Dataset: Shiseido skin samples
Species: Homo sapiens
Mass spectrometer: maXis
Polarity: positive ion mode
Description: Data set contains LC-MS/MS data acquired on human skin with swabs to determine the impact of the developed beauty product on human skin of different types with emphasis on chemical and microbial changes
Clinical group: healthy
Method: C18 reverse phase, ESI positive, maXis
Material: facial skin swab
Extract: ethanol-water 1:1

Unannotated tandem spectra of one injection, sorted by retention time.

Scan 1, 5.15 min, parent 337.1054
113.0973, 103 | 125.0937, 96 | 151.1093, 51 | 171.0381, 61 | 185.0513, 75 | 225.8654, 131 | 245.8656, 90 | 252.9255, 123 | 291.8901, 82 | 299.0134, 16 | 318.8668, 110 | 320.8996, 55 | 329.8776, 114 | 335.1447, 46 | 335.2221, 241 | 335.2618, 110 | 337.1062, 999

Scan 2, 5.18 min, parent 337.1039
127.8460, 106 | 180.1134, 164 | 181.0809, 72 | 222.8628, 171 | 242.1628, 272 | 249.1480, 233 | 261.1534, 171 | 270.8795, 249 | 276.0160, 42 | 297.8926, 277 | 307.2271, 120 | 309.8944, 141 | 315.0889, 150 | 315.3771, 261 | 318.8987, 129 | 320.9622, 134 | 327.1606, 51 | 335.2197, 697 | 337.1042, 999

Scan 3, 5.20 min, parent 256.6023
107.0868, 296 | 135.0802, 843 | 136.0875, 538 | 154.9992, 234 | 169.0493, 834 | 178.0688, 266 | 185.0072, 380 | 212.0883, 101 | 214.0829, 227 | 215.0439, 89 | 221.0364, 257 | 227.0507, 217 | 234.0555, 158 | 236.0871, 306 | 238.0940, 215 | 244.1395, 173 | 245.0959, 466 | 254.1009, 999

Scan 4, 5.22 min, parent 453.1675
117.0880, 100 | 133.0864, 246 | 147.0997, 99 | 148.1048, 160 | 153.0645, 117 | 180.1042, 128 | 187.1115, 104 | 206.1498, 109 | 221.1424, 186 | 270.1072, 94 | 284.1553, 106 | 287.1270, 99 | 303.1818, 120 | 306.1704, 118 | 317.1493, 110 | 343.3271, 118 | 368.8736, 100 | 374.3641, 96 | 378.2005, 109 | 396.8358, 118 | 398.9092, 93 | 417.8484, 114 | 451.2498, 108 | 451.2814, 131 | 453.1652, 999

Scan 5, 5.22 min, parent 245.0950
142.0146, 263 | 160.0294, 453 | 164.1044, 506 | 214.1449, 480 | 235.1317, 697 | 236.0881, 999

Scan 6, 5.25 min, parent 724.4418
101.0562, 307 | 117.0920, 459 | 131.1098, 243 | 133.0817, 200 | 175.0981, 205 | 177.1126, 209 | 253.1878, 178 | 311.8785, 207 | 341.2022, 214 | 380.3214, 190 | 393.3101, 212 | 395.1847, 197 | 437.1938, 999 | 445.4233, 309 | 469.3006, 176 | 513.3266, 216 | 553.3395, 214 | 569.7303, 328 | 576.7589, 243 | 600.2354, 264 | 608.3680, 221 | 659.4075, 205 | 705.3678, 207 | 705.7312, 216 | 707.1106, 176 | 707.3868, 176 | 720.4304, 290 | 724.4482, 350

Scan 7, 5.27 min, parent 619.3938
103.0766, 752 | 117.0910, 999 | 147.0995, 561 | 161.1144, 371 | 162.1218, 190 | 177.1121, 229 | 191.1285, 138 | 205.1468, 221 | 209.1388, 133 | 236.1718, 131 | 239.1488, 166 | 245.1541, 137 | 267.1866, 135 | 283.1584, 139 | 289.1820, 133 | 297.1948, 148 | 311.1389, 125 | 312.2114, 135 | 355.0365, 132 | 413.2671, 148 | 436.8207, 146 | 460.3291, 125 | 492.8068, 138 | 499.3304, 172 | 549.3156, 139 | 589.1439, 150 | 617.2986, 146 | 617.3461, 135

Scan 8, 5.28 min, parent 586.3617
89.0598, 92 | 103.0741, 74 | 117.0917, 99 | 125.0590, 48 | 130.0916, 47 | 147.0994, 189 | 161.1195, 141 | 175.1140, 56 | 177.1101, 68 | 191.1264, 126 | 201.1484, 42 | 210.1532, 45 | 235.1579, 52 | 251.1886, 47 | 260.1554, 41 | 341.2141, 44 | 377.2084, 44 | 391.2360, 42 | 409.8883, 44 | 413.2764, 46 | 420.8858, 43 | 486.9734, 48 | 497.7755, 40 | 566.7861, 64 | 583.3395, 85 | 583.8858, 178 | 584.3852, 142 | 586.3619, 999

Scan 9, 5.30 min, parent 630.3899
89.0611, 74 | 131.1044, 42 | 133.1011, 44 | 147.1037, 142 | 155.1081, 41 | 161.1193, 56 | 163.1250, 41 | 173.1169, 41 | 175.1335, 43 | 177.1122, 139 | 191.1302, 48 | 221.1425, 65 | 296.3570, 44 | 301.0956, 46 | 364.2036, 43 | 367.2137, 43 | 379.7457, 41 | 441.2509, 44 | 469.2451, 70 | 483.3239, 53 | 494.9653, 42 | 507.2950, 46 | 522.6826, 46 | 611.3412, 61 | 627.3673, 69 | 627.8911, 113 | 628.3900, 124 | 630.3872, 999

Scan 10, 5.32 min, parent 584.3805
103.0752, 999 | 103.1055, 264 | 117.0927, 634 | 118.0960, 408 | 124.0804, 334 | 125.0986, 359 | 131.1063, 732 | 133.0827, 555 | 145.1398, 346 | 162.1058, 282 | 175.1304, 319 | 177.1138, 429 | 209.1273, 438 | 216.1363, 273 | 231.1229, 405 | 266.1183, 417 | 269.0760, 359 | 276.1714, 285 | 279.1197, 316 | 292.1128, 300 | 293.2108, 294 | 333.8630, 297 | 396.3163, 270 | 497.3391, 294 | 505.2973, 408 | 512.7573, 343 | 518.0538, 294 | 584.3728, 818

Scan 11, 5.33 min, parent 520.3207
87.0612, 77 | 103.0754, 183 | 117.0953, 60 | 139.0542, 59 | 162.1291, 53 | 193.0363, 54 | 199.1016, 63 | 240.9875, 52 | 243.0880, 55 | 267.1709, 56 | 277.0915, 60 | 279.0709, 60 | 285.1795, 79 | 304.7025, 61 | 312.9836, 55 | 340.8835, 54 | 398.0947, 59 | 398.1777, 52 | 460.1139, 55 | 479.7683, 60 | 498.5030, 80 | 507.4930, 161 | 507.9927, 60 | 510.0125, 57 | 511.2673, 61 | 517.3145, 70 | 518.3224, 65 | 520.3218, 999

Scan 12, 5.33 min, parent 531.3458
101.0596, 517 | 103.0749, 329 | 115.0300, 332 | 117.0908, 316 | 124.0814, 395 | 131.1060, 404 | 133.0701, 304 | 147.0999, 955 | 161.1159, 695 | 187.1142, 310 | 191.1265, 460 | 198.1376, 429 | 249.0573, 307 | 261.0966, 335 | 267.1715, 351 | 312.8283, 310 | 317.0917, 304 | 321.1323, 363 | 395.4844, 376 | 403.1003, 326 | 429.3427, 423 | 436.2503, 363 | 460.8411, 329 | 507.4932, 426 | 508.3167, 323 | 509.5330, 344 | 515.1091, 307 | 529.2955, 999

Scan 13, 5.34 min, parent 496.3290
103.0752, 578 | 107.0694, 362 | 117.0905, 734 | 123.1148, 335 | 131.1070, 999 | 133.0868, 470 | 151.1263, 332 | 161.1144, 317 | 162.1141, 637 | 163.9475, 324 | 216.1303, 671 | 227.9372, 350 | 235.1519, 321 | 245.1567, 350 | 261.1609, 343 | 261.8811, 339 | 271.1492, 432 | 282.8841, 358 | 293.8743, 388 | 305.1447, 417 | 307.2141, 313 | 333.1832, 354 | 418.3451, 511 | 435.2575, 403 | 472.1292, 358 | 472.2885, 377 | 477.3126, 317 | 494.7929, 444

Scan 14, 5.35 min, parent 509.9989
89.0589, 165 | 103.0722, 179 | 127.0777, 300 | 131.1050, 149 | 147.1013, 340 | 155.1118, 160 | 169.1303, 196 | 177.1074, 149 | 225.1690, 147 | 263.1892, 193 | 305.1445, 154 | 328.1046, 160 | 334.1143, 217 | 388.9893, 168 | 395.4807, 265 | 397.3345, 184 | 397.8221, 210 | 398.1292, 165 | 432.4851, 186 | 444.7752, 187 | 475.6845, 177 | 476.3039, 220 | 482.9805, 158 | 498.4883, 559 | 499.2710, 177 | 507.4949, 999 | 507.7677, 156 | 507.9961, 364

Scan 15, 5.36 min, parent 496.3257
103.0755, 747 | 125.0922, 349 | 131.1027, 789 | 133.0860, 999 | 147.1109, 706 | 148.1044, 376 | 152.0776, 308 | 161.1203, 308 | 187.1143, 424 | 203.1172, 511 | 205.7817, 462 | 206.1486, 627 | 213.1038, 470 | 217.1052, 477 | 249.1745, 605 | 279.1728, 357 | 282.1949, 364 | 285.9987, 338 | 311.1777, 402 | 332.8462, 458 | 346.8260, 330 | 359.8666, 315 | 373.2006, 360 | 412.3226, 398 | 431.2573, 481 | 433.7993, 334 | 449.2812, 349 | 487.1987, 436

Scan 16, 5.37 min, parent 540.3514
89.0607, 610 | 90.0610, 181 | 101.0580, 382 | 103.0758, 999 | 121.0873, 181 | 133.0878, 798 | 134.0889, 165 | 145.1170, 176 | 147.1004, 312 | 149.0840, 203 | 161.1192, 377 | 167.1128, 164 | 177.0916, 179 | 177.1134, 684 | 191.1226, 181 | 192.1446, 165 | 223.1636, 170 | 249.1336, 193 | 249.1807, 169 | 327.1247, 193 | 329.6916, 234 | 341.3621, 176 | 359.8813, 234 | 369.3815, 208 | 400.2560, 174 | 419.8273, 188 | 451.2771, 210 | 522.3132, 170

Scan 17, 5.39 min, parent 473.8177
103.0753, 320 | 133.0839, 999 | 165.1098, 294 | 166.1255, 455 | 175.1292, 305 | 185.1225, 481 | 189.1598, 566 | 191.1258, 592 | 198.1388, 404 | 201.1070, 309 | 235.1586, 367 | 237.1730, 316 | 243.0995, 309 | 256.8840, 287 | 281.9872, 540 | 292.1120, 290 | 301.1422, 287 | 311.1989, 356 | 319.1484, 323 | 320.1507, 290 | 337.1086, 423 | 347.2018, 290 | 357.6987, 415 | 403.2863, 330 | 432.7410, 309 | 446.9016, 316 | 457.2688, 360 | 471.9380, 301

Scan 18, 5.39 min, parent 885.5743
221.1405, 59 | 240.1059, 54 | 296.8626, 55 | 314.8890, 69 | 326.2085, 70 | 347.1901, 52 | 349.7021, 101 | 350.0900, 71 | 366.2528, 57 | 371.0834, 50 | 372.1906, 55 | 373.0916, 52 | 417.1046, 57 | 424.1796, 71 | 451.2111, 56 | 453.0408, 65 | 517.2552, 53 | 518.9966, 59 | 565.5959, 92 | 565.9973, 75 | 635.4953, 80 | 637.2437, 56 | 641.2383, 64 | 657.2457, 69 | 711.9647, 64 | 783.2113, 54 | 829.9882, 59 | 885.5723, 999

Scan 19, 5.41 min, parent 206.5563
105.0344, 999 | 106.0382, 181 | 160.9903, 332 | 161.9934, 66 | 164.1197, 86 | 179.0023, 381 | 186.0393, 98 | 189.0477, 26 | 195.0409, 86 | 197.0098, 585 | 204.8077, 61 | 205.0544, 64

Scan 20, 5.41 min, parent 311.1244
85.0995, 460 | 109.1155, 436 | 149.0550, 427 | 211.1676, 436 | 211.2123, 300 | 252.9366, 413 | 256.0310, 563 | 257.0670, 99 | 265.0742, 249 | 268.2672, 999

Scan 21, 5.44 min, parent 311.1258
142.9388, 74 | 142.9504, 66 | 197.0620, 98 | 209.0956, 136 | 235.1684, 101 | 239.1947, 74 | 242.1203, 54 | 251.1322, 89 | 277.8716, 89 | 293.2194, 72 | 294.2162, 72 | 302.6755, 133 | 309.1223, 82 | 309.2015, 77 | 311.1263, 999

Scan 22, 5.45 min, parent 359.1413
132.1047, 115 | 136.9240, 93 | 149.0563, 52 | 163.0756, 51 | 172.9496, 102 | 190.9521, 270 | 197.1806, 39 | 225.1486, 64 | 228.9040, 87 | 241.1525, 47 | 245.0620, 45 | 253.9086, 90 | 255.2298, 144 | 265.1533, 48 | 266.1514, 77 | 288.9146, 50 | 294.9143, 36 | 299.9177, 86 | 305.1079, 85 | 323.1212, 48 | 331.2920, 34 | 332.3161, 72 | 337.8788, 55 | 341.1324, 999 | 342.1325, 109 | 343.1141, 44 | 343.1587, 36 | 359.1416, 726

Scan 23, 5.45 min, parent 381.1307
99.1169, 54 | 109.0991, 61 | 121.0684, 68 | 132.1298, 69 | 172.9377, 88 | 190.9487, 85 | 194.9223, 55 | 230.9112, 119 | 261.0994, 167 | 263.0806, 56 | 265.0747, 76 | 267.1181, 61 | 283.1757, 90 | 299.1717, 60 | 305.1004, 51 | 311.1257, 56 | 324.8381, 57 | 341.1320, 349 | 343.1437, 82 | 359.1407, 441 | 360.8752, 68 | 361.1427, 178 | 362.1440, 66 | 364.1539, 122 | 371.4018, 153 | 377.1466, 136 | 379.2587, 84 | 381.1310, 999

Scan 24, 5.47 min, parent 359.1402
114.0928, 221 | 190.9539, 265 | 191.8429, 67 | 194.1252, 134 | 195.1142, 161 | 208.9669, 134 | 231.0884, 273 | 254.8769, 151 | 255.2429, 233 | 259.1684, 107 | 267.2693, 260 | 280.1592, 201 | 308.9051, 218 | 310.8694, 221 | 323.1234, 275 | 323.2249, 87 | 335.1010, 196 | 341.0803, 159 | 341.1353, 719 | 341.4065, 52 | 342.9423, 74 | 345.0707, 238 | 350.1909, 171 | 351.1613, 161 | 359.1443, 999

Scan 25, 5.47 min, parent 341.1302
88.0956, 198 | 89.0611, 168 | 99.1152, 181 | 136.9236, 142 | 154.9328, 154 | 159.0819, 195 | 163.0814, 246 | 167.1087, 170 | 187.1199, 142 | 190.9495, 202 | 238.1351, 266 | 247.0890, 90 | 247.1504, 161 | 250.0500, 191 | 303.1104, 218 | 322.0635, 142 | 323.1108, 129 | 325.1254, 126 | 325.2744, 145 | 339.2775, 177 | 341.1307, 999

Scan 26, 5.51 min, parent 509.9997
143.1064, 262 | 176.0653, 307 | 205.1557, 276 | 227.1258, 217 | 248.1217, 273 | 285.1964, 300 | 296.0749, 239 | 297.1058, 254 | 316.1080, 286 | 335.8624, 257 | 339.1112, 323 | 349.9223, 230 | 368.1218, 273 | 395.4809, 517 | 397.3583, 302 | 408.4756, 273 | 433.9560, 244 | 446.8460, 230 | 451.4878, 239 | 454.9380, 223 | 475.3237, 291 | 489.4172, 246 | 495.2600, 315 | 498.5057, 334 | 499.0029, 511 | 506.8109, 220 | 507.5010, 999 | 508.0087, 405

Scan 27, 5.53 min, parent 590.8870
89.0574, 167 | 103.0752, 851 | 107.0718, 148 | 117.0916, 999 | 131.1058, 371 | 133.0849, 618 | 147.1020, 405 | 161.1127, 174 | 162.1078, 179 | 177.1143, 322 | 221.1384, 249 | 259.1578, 204 | 283.1862, 167 | 292.1827, 158 | 309.2645, 175 | 317.0990, 148 | 339.1979, 169 | 340.2323, 189 | 357.8753, 163 | 365.1656, 148 | 378.2310, 175 | 406.7400, 157 | 432.2528, 150 | 528.5864, 151 | 535.3264, 146 | 537.3275, 153 | 588.3475, 194 | 590.8881, 522

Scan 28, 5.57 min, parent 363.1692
113.0996, 217 | 141.1278, 94 | 152.8932, 252 | 162.0955, 189 | 192.1706, 74 | 195.0970, 283 | 197.0978, 145 | 225.1089, 212 | 255.1573, 232 | 259.1621, 145 | 279.0412, 69 | 305.1682, 247 | 317.1708, 155 | 319.2546, 242 | 327.2563, 194 | 335.1775, 339 | 336.1706, 181 | 337.1845, 178 | 337.3948, 168 | 344.0116, 59 | 345.0272, 168 | 347.2766, 110 | 347.3769, 250 | 349.2155, 206 | 355.2224, 89 | 361.1886, 135 | 361.2250, 303 | 363.1661, 999

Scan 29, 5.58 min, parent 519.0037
89.0564, 180 | 103.0789, 204 | 133.0850, 403 | 169.1155, 250 | 177.1129, 418 | 192.1314, 168 | 203.0712, 168 | 233.1855, 201 | 265.0948, 191 | 277.1455, 212 | 291.1683, 184 | 308.9080, 242 | 320.2303, 172 | 323.2325, 185 | 327.2045, 178 | 343.2012, 208 | 393.2267, 163 | 395.9833, 193 | 403.2386, 272 | 421.2664, 316 | 441.7521, 161 | 498.4933, 626 | 498.9855, 170 | 507.4993, 999 | 508.0065, 257 | 508.5081, 180 | 511.0071, 189 | 517.3080, 571

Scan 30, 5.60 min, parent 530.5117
83.0495, 317 | 117.0948, 308 | 131.1147, 261 | 133.1069, 282 | 137.0943, 344 | 147.1040, 305 | 161.1340, 382 | 171.1072, 267 | 177.1086, 999 | 184.0707, 246 | 188.0900, 270 | 191.1270, 537 | 213.0408, 246 | 246.1435, 302 | 251.1584, 377 | 264.1816, 267 | 293.1049, 261 | 300.2199, 332 | 301.1740, 267 | 343.2188, 293 | 395.3258, 246 | 449.2621, 240 | 457.1516, 261 | 483.3604, 305 | 507.5086, 492 | 523.9556, 308 | 527.8281, 789 | 528.3326, 625

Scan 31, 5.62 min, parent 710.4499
89.0804, 58 | 91.0643, 55 | 103.0777, 62 | 149.1180, 68 | 161.1165, 123 | 165.0918, 95 | 177.1167, 62 | 207.1846, 59 | 214.1241, 68 | 242.1530, 55 | 297.1916, 80 | 316.3718, 59 | 347.2344, 72 | 382.1875, 54 | 402.6911, 67 | 403.2238, 62 | 481.3099, 74 | 580.2818, 55 | 591.0397, 54 | 629.0779, 62 | 640.7367, 68 | 675.3905, 62 | 677.0310, 86 | 701.8634, 61 | 707.3956, 57 | 707.9653, 217 | 708.4625, 279 | 710.4429, 999

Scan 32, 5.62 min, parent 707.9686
103.0756, 999 | 117.0905, 363 | 133.0860, 832 | 161.0925, 205 | 177.1207, 222 | 210.1131, 188 | 223.1495, 173 | 239.0902, 186 | 281.1797, 180 | 333.1645, 182 | 399.2691, 194 | 399.3587, 251 | 414.2944, 228 | 439.6829, 220 | 443.2206, 207 | 443.2920, 281 | 459.7365, 175 | 463.2843, 268 | 482.4954, 177 | 519.2362, 203 | 539.1402, 264 | 553.7643, 177 | 577.3534, 175 | 617.1154, 199 | 647.7276, 190 | 705.4821, 205 | 705.9838, 222 | 707.9745, 748

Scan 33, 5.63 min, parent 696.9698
87.0816, 315 | 103.0754, 986 | 117.0930, 999 | 131.1099, 496 | 133.0827, 328 | 147.1047, 516 | 149.1201, 340 | 161.1270, 340 | 165.0572, 285 | 221.1134, 276 | 227.1449, 289 | 238.1759, 470 | 259.8433, 386 | 266.1905, 292 | 293.1974, 289 | 346.2296, 311 | 372.4111, 460 | 387.1157, 344 | 455.0057, 321 | 530.3491, 289 | 565.3320, 305 | 575.2811, 321 | 589.0250, 350 | 637.3725, 285 | 640.3488, 347 | 643.3818, 354 | 670.0173, 285 | 681.3844, 282

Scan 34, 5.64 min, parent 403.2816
138.1362, 113 | 167.0017, 69 | 167.1043, 60 | 208.1073, 76 | 217.1620, 76 | 254.2429, 43 | 262.1216, 45 | 272.8788, 16 | 273.2878, 18 | 278.1410, 52 | 289.0890, 42 | 305.1092, 52 | 327.8865, 108 | 342.8286, 14 | 343.2032, 85 | 355.2030, 55 | 355.3903, 17 | 367.1712, 74 | 369.0415, 33 | 369.8972, 77 | 385.2737, 206 | 403.2831, 999

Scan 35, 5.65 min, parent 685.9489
103.0802, 983 | 117.0887, 415 | 139.0714, 457 | 147.1012, 452 | 148.1069, 494 | 157.1017, 505 | 161.1161, 920 | 177.1148, 999 | 191.0749, 510 | 199.0915, 784 | 235.1580, 415 | 261.1280, 510 | 271.1551, 699 | 281.1358, 621 | 287.1049, 421 | 297.1756, 436 | 314.1310, 473 | 388.8817, 626 | 439.2334, 636 | 450.7871, 457 | 474.8128, 489 | 478.3298, 415 | 493.3263, 526 | 589.6561, 447 | 589.7596, 426 | 628.7385, 526 | 683.4121, 657 | 684.3325, 457

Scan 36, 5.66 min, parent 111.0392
79.0200, 999 | 88.0242, 719 | 98.0254, 144 | 100.0315, 948 | 108.0152, 93

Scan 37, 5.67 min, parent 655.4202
89.0636, 670 | 101.0625, 376 | 103.0741, 999 | 104.0843, 362 | 115.0806, 383 | 117.0904, 462 | 131.1089, 358 | 133.0825, 852 | 145.1156, 362 | 147.1030, 512 | 158.0894, 380 | 161.1138, 601 | 189.1527, 330 | 245.1978, 330 | 294.2026, 358 | 361.2445, 401 | 373.2232, 598 | 389.2296, 330 | 403.2131, 609 | 441.1386, 354 | 441.2813, 340 | 449.9483, 354 | 462.2731, 405 | 537.2906, 337 | 553.7283, 347 | 640.4578, 344 | 652.4419, 401 | 653.4159, 512

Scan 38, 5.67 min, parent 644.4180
87.0802, 290 | 101.0606, 483 | 103.0756, 666 | 117.0941, 600 | 133.0844, 999 | 159.0986, 296 | 162.1056, 396 | 177.1162, 526 | 185.0445, 333 | 205.0821, 320 | 211.1446, 430 | 233.2070, 423 | 246.1388, 293 | 250.1813, 526 | 283.1145, 313 | 303.1274, 300 | 445.7617, 360 | 514.8052, 396 | 537.3088, 313 | 551.1340, 300 | 601.3474, 340 | 614.3836, 430 | 616.7395, 370 | 625.3601, 333 | 626.6629, 346 | 641.3837, 436 | 641.9163, 740 | 642.4236, 862

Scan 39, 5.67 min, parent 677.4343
87.0412, 328 | 117.0939, 887 | 131.1075, 742 | 132.1119, 425 | 133.0862, 999 | 147.0997, 779 | 149.0449, 350 | 161.1100, 727 | 209.1344, 365 | 253.1805, 362 | 284.1691, 481 | 298.1093, 332 | 342.2082, 418 | 375.2765, 320 | 418.0865, 410 | 433.3278, 369 | 461.2778, 324 | 492.3081, 310 | 516.2703, 399 | 524.8293, 328 | 530.3542, 320 | 589.9785, 369 | 634.5316, 365 | 638.3892, 339 | 659.4291, 310 | 662.9177, 481 | 667.0641, 350 | 675.3815, 362

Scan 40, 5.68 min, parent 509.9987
84.9587, 130 | 123.0408, 125 | 155.0728, 192 | 175.9899, 154 | 194.1673, 142 | 201.1033, 248 | 204.0881, 135 | 229.9235, 139 | 247.9369, 129 | 319.9340, 171 | 335.1958, 122 | 353.2405, 139 | 366.0916, 120 | 390.2298, 184 | 403.1501, 137 | 416.3666, 263 | 425.3430, 249 | 428.7192, 146 | 443.0258, 137 | 464.3041, 134 | 465.3032, 154 | 475.2223, 311 | 486.9375, 167 | 492.3988, 159 | 498.4908, 356 | 505.2250, 156 | 507.4960, 999 | 507.9921, 418

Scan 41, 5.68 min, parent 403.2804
149.0944, 219 | 221.0840, 209 | 237.0713, 174 | 280.2253, 152 | 282.2832, 260 | 320.8498, 327 | 325.6744, 273 | 326.1559, 289 | 344.8918, 168 | 347.6817, 254 | 350.8701, 285 | 351.1217, 149 | 369.8219, 203 | 375.2100, 193 | 377.1904, 162 | 385.2701, 209 | 394.8747, 51 | 395.2649, 155 | 400.2543, 235 | 401.2039, 197 | 401.2765, 222 | 403.2836, 999

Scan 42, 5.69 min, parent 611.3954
99.0862, 229 | 103.0748, 660 | 117.0899, 728 | 118.0933, 247 | 123.0427, 263 | 124.0815, 229 | 133.0853, 999 | 147.1029, 639 | 161.1168, 263 | 193.1410, 226 | 197.1053, 252 | 213.1209, 250 | 227.1324, 334 | 233.0673, 284 | 238.1426, 231 | 249.1384, 373 | 267.1794, 255 | 268.0754, 360 | 279.8848, 321 | 293.2099, 255 | 296.1336, 289 | 323.2087, 226 | 437.2120, 310 | 438.8338, 297 | 444.8390, 313 | 547.3348, 234 | 590.3093, 308 | 609.3577, 360

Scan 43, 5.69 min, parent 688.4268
89.0568, 153 | 103.0730, 154 | 111.0845, 181 | 123.0795, 151 | 148.1048, 247 | 161.1316, 203 | 191.1273, 143 | 221.1452, 167 | 264.1874, 153 | 277.1802, 195 | 287.2444, 148 | 295.2014, 165 | 311.1935, 195 | 349.1191, 178 | 381.3200, 143 | 385.1427, 161 | 428.3416, 180 | 436.3414, 221 | 447.2372, 145 | 503.3494, 145 | 524.9655, 175 | 597.6135, 170 | 600.4487, 153 | 662.8750, 162 | 672.3659, 203 | 685.9388, 189 | 686.4386, 233 | 688.4240, 999

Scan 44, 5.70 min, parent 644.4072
89.0583, 74 | 105.0673, 67 | 115.0751, 85 | 117.0925, 215 | 133.0880, 158 | 150.1291, 98 | 161.1109, 69 | 166.0982, 73 | 179.1299, 80 | 199.0928, 125 | 211.0663, 89 | 223.1484, 69 | 305.1839, 69 | 306.8394, 90 | 369.2659, 103 | 387.2524, 83 | 435.4864, 121 | 436.2634, 72 | 436.3784, 124 | 456.2359, 99 | 468.8167, 103 | 475.2967, 74 | 546.3443, 67 | 565.3788, 67 | 641.9218, 123 | 642.4015, 70 | 642.4373, 133 | 644.4017, 999

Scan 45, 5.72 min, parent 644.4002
89.0583, 203 | 103.0762, 62 | 117.0926, 152 | 131.1028, 71 | 133.0861, 167 | 162.1243, 69 | 231.0769, 94 | 239.1046, 84 | 243.1653, 66 | 261.1498, 79 | 280.2993, 68 | 307.1948, 78 | 345.2020, 66 | 358.1014, 71 | 361.2506, 75 | 396.4210, 79 | 433.2739, 73 | 439.1994, 64 | 452.7274, 65 | 474.1829, 75 | 505.2999, 67 | 519.3467, 73 | 552.7633, 69 | 605.3441, 67 | 615.4201, 62 | 641.9366, 135 | 642.4103, 81 | 644.4008, 999

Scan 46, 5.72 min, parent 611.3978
101.0958, 389 | 103.0763, 999 | 133.0666, 214 | 145.0882, 250 | 147.0976, 397 | 183.1015, 224 | 205.1461, 250 | 245.8706, 221 | 254.1670, 219 | 297.1989, 335 | 307.2163, 242 | 311.2098, 273 | 329.2037, 301 | 341.8452, 229 | 351.2369, 211 | 354.2138, 232 | 381.8323, 330 | 390.8396, 252 | 392.8153, 242 | 394.2968, 227 | 444.8459, 211 | 464.8612, 211 | 488.2602, 221 | 509.0417, 234 | 530.3069, 288 | 567.3271, 301 | 594.3855, 219 | 609.3497, 247

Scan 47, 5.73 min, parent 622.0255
103.0786, 596 | 117.0895, 700 | 117.1084, 313 | 131.1053, 280 | 144.1523, 260 | 161.1037, 446 | 167.0982, 413 | 205.0675, 263 | 207.0654, 263 | 219.1607, 330 | 254.1683, 350 | 287.9506, 293 | 290.9286, 273 | 323.8520, 376 | 355.2103, 366 | 382.3435, 420 | 411.9976, 266 | 459.8134, 323 | 482.0725, 260 | 501.3220, 293 | 542.5930, 296 | 545.2593, 283 | 555.2769, 310 | 559.0382, 343 | 575.5085, 313 | 619.4185, 483 | 620.4173, 366 | 622.0280, 999

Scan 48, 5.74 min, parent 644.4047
105.0687, 190 | 117.1105, 98 | 131.1060, 104 | 133.0884, 105 | 161.1169, 99 | 185.1282, 131 | 205.0872, 156 | 224.1699, 115 | 233.0672, 98 | 234.2847, 108 | 245.1606, 126 | 273.1469, 96 | 274.1461, 99 | 289.6836, 116 | 319.0050, 98 | 337.0713, 102 | 352.6595, 117 | 483.3759, 118 | 503.3277, 97 | 517.3480, 124 | 542.3035, 101 | 550.4326, 109 | 566.0504, 96 | 625.3353, 98 | 635.7458, 122 | 641.9288, 338 | 642.1074, 116 | 644.4036, 999

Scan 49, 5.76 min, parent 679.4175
184.0701, 39 | 229.8755, 55 | 245.0528, 32 | 265.1896, 45 | 301.1920, 44 | 331.1665, 46 | 333.1823, 51 | 369.7694, 35 | 370.8582, 38 | 371.2310, 36 | 388.9875, 32 | 419.1931, 37 | 421.3050, 38 | 436.2665, 40 | 439.0152, 37 | 478.7946, 35 | 491.3188, 119 | 492.3138, 32 | 493.3095, 52 | 504.7639, 47 | 507.0133, 38 | 549.2618, 33 | 556.0264, 62 | 557.2612, 40 | 614.2718, 32 | 653.4130, 32 | 665.3878, 60 | 679.4199, 999

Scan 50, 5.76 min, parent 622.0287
99.0808, 98 | 125.0949, 95 | 147.0904, 108 | 177.1135, 133 | 191.1319, 106 | 230.9252, 107 | 246.9194, 87 | 247.9329, 95 | 267.1531, 115 | 282.1946, 95 | 331.1870, 119 | 347.2044, 88 | 349.1943, 87 | 358.1520, 94 | 358.9555, 95 | 393.2276, 88 | 413.9828, 88 | 415.9688, 109 | 461.2181, 107 | 539.9879, 108 | 577.6694, 151 | 602.0789, 111 | 605.3759, 108 | 619.3329, 131 | 619.3806, 273 | 619.9083, 152 | 620.4006, 134 | 622.0293, 999

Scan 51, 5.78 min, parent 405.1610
209.1025, 79 | 222.9760, 155 | 225.1509, 121 | 227.9821, 73 | 237.1071, 121 | 253.1140, 119 | 258.9853, 86 | 261.1674, 183 | 269.2097, 79 | 277.0031, 150 | 277.9989, 116 | 287.1918, 89 | 287.2266, 83 | 293.0426, 115 | 298.0946, 131 | 304.1743, 109 | 314.8535, 132 | 329.9242, 79 | 346.1709, 92 | 351.1475, 129 | 352.1266, 91 | 367.1754, 79 | 368.1490, 152 | 370.8792, 73 | 385.1572, 111 | 399.2063, 125 | 403.2326, 76 | 405.1599, 999
